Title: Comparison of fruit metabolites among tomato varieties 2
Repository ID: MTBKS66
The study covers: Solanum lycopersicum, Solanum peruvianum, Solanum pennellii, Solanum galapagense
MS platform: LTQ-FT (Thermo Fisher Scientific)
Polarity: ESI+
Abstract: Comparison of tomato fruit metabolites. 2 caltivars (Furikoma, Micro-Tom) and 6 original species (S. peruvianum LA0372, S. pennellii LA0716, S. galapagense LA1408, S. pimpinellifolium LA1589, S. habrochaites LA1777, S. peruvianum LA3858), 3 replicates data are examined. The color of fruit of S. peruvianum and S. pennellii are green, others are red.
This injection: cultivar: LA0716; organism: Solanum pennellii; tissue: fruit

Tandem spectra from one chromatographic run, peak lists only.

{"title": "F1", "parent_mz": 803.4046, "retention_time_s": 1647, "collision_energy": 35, "peakList": [[729.6016,100],[672.9630,98],[737.4794,81],[680.8707,48],[788.9014,37],[736.4362,35],[785.3121,24],[781.4650,21],[715.9113,21],[679.9587,18],[658.7736,17],[641.5419,13],[391.6981,12],[659.3880,10],[707.0941,10],[767.5627,9],[745.4178,8],[676.0291,8],[757.3612,8],[723.6260,7],[696.8781,7],[609.3090,7],[380.1962,6],[728.5535,6],[428.1125,6],[789.6313,6],[561.1093,5],[778.9583,5]]}

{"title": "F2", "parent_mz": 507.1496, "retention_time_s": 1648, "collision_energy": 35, "peakList": [[345.1943,100]]}

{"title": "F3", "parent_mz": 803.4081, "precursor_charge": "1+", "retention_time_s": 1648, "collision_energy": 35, "peakList": [[672.9119,100],[737.6722,69],[680.7474,63],[729.5356,60],[736.2667,49],[658.7306,43],[788.9073,37],[723.4097,24],[785.8459,20],[742.2137,20],[730.1545,17],[659.4031,14],[786.5116,14],[602.2585,14],[737.0371,13],[780.8231,13],[753.2794,13],[654.5621,12],[764.6754,11],[499.6968,10],[715.4911,10],[681.5310,10],[754.3052,9],[720.3926,9],[710.0717,9],[338.1791,9],[731.3400,9],[795.1661,8]]}

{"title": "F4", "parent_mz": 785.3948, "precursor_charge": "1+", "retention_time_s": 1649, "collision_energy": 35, "peakList": [[767.4323,100],[748.9547,65],[766.6620,51],[623.2812,47],[545.2557,33],[725.4665,32],[741.3537,26],[647.2592,25],[639.3896,24],[461.1193,18],[644.3069,16],[653.6483,15],[713.2347,14],[333.3929,13],[447.5071,13],[732.5378,13],[557.3828,10],[622.0287,10],[589.7015,10],[735.7503,9],[371.1785,9],[379.1907,8],[287.3092,8],[505.3484,7],[397.4021,7],[650.2051,6],[571.3345,6],[753.3676,6]]}

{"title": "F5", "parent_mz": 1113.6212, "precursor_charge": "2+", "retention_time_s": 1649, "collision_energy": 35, "peakList": [[1385.3568,100],[1485.1306,48],[1485.7714,35],[1534.6202,35],[1435.4202,34],[840.9670,33],[1384.5598,28],[1468.1228,27],[1436.1661,22],[1535.5594,21],[1009.3684,20],[740.8606,19],[1532.7058,16],[1244.4153,16],[841.7773,13],[682.5817,12],[694.0228,11],[1386.4335,11],[1010.2065,11],[757.8923,11],[1094.9242,10],[741.5568,8],[1187.9852,8],[1155.4956,8],[784.9730,8],[634.7610,7],[758.6611,7],[1042.2521,7]]}

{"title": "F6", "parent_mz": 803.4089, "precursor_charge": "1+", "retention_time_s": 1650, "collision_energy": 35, "peakList": [[737.3770,100],[729.5403,51],[785.0343,42],[680.9285,39],[786.4110,17],[672.6722,17],[781.0631,11],[728.4037,10],[788.9210,10],[767.3253,9],[673.5016,8],[553.7308,8],[715.8550,8],[641.4526,7],[661.4185,6],[495.2606,6],[720.9115,6],[770.7772,6],[666.8717,5],[317.3221,5],[610.0558,5],[400.3398,5],[657.4282,5],[439.1823,5],[401.1218,4],[749.1064,4],[609.4067,4],[720.1185,4]]}

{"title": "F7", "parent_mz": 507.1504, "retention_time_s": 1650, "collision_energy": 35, "peakList": [[345.1428,100]]}

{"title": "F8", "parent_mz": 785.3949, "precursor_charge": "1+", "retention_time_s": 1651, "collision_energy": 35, "peakList": [[767.3588,100],[623.3398,33],[280.1144,28],[569.5045,28],[479.2590,24],[622.5339,23],[651.3343,20],[461.2772,19],[646.5496,18],[613.9593,15],[645.6330,13],[337.0518,13],[575.4701,12],[395.2423,12],[399.4003,11],[736.3525,11],[695.5873,11],[485.4467,11],[687.2293,11],[439.0710,9],[249.2260,9],[555.7396,9],[467.4399,9],[665.1476,9],[632.3643,8],[735.0790,8],[704.3283,8],[341.3726,7]]}

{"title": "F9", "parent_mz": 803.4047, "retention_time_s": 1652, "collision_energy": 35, "peakList": [[737.2927,100],[729.5656,65],[728.6700,34],[673.0687,33],[781.0200,27],[721.9688,25],[723.5198,25],[786.7129,23],[680.5129,23],[794.4808,15],[730.6368,11],[781.6735,10],[722.5801,10],[756.2234,7],[712.8984,7],[771.4163,6],[675.3488,6],[631.4712,5],[251.3138,5],[731.7790,5],[538.3843,5],[788.7178,5],[663.6577,5],[720.4336,4],[768.2291,4],[763.7626,4],[336.8892,4],[446.5476,4]]}

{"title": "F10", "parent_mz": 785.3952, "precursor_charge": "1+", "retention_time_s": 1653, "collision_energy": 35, "peakList": [[767.3267,100],[471.5120,28],[623.5428,25],[587.2278,21],[749.7408,17],[461.1265,14],[663.0263,12],[671.3256,10],[430.2658,10],[719.1111,10],[463.6728,10],[556.3954,9],[704.1707,7],[735.2285,6],[355.2972,6],[723.2429,6],[300.8990,5],[661.9766,5],[551.3043,5],[587.9904,5],[541.0524,5]]}

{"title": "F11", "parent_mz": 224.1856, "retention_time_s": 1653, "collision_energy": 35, "peakList": [[207.1388,100],[208.1125,83],[183.0167,56],[206.1927,11],[197.1125,9],[158.9840,8],[210.2166,6],[161.0804,5],[192.8797,5],[196.0914,4],[187.9352,4]]}

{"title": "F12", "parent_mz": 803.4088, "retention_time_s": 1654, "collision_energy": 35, "peakList": [[737.2357,100],[729.3140,38],[715.5934,16],[680.3314,15],[788.8071,14],[730.1326,12],[785.5853,12],[680.9819,12],[772.4600,11],[583.2133,10],[673.0316,10],[627.2524,7],[780.8687,7],[661.7820,7],[779.7089,7],[690.7483,6],[301.3695,6],[659.0266,6],[308.0345,6],[658.2314,5],[775.4544,5],[786.3039,4]]}
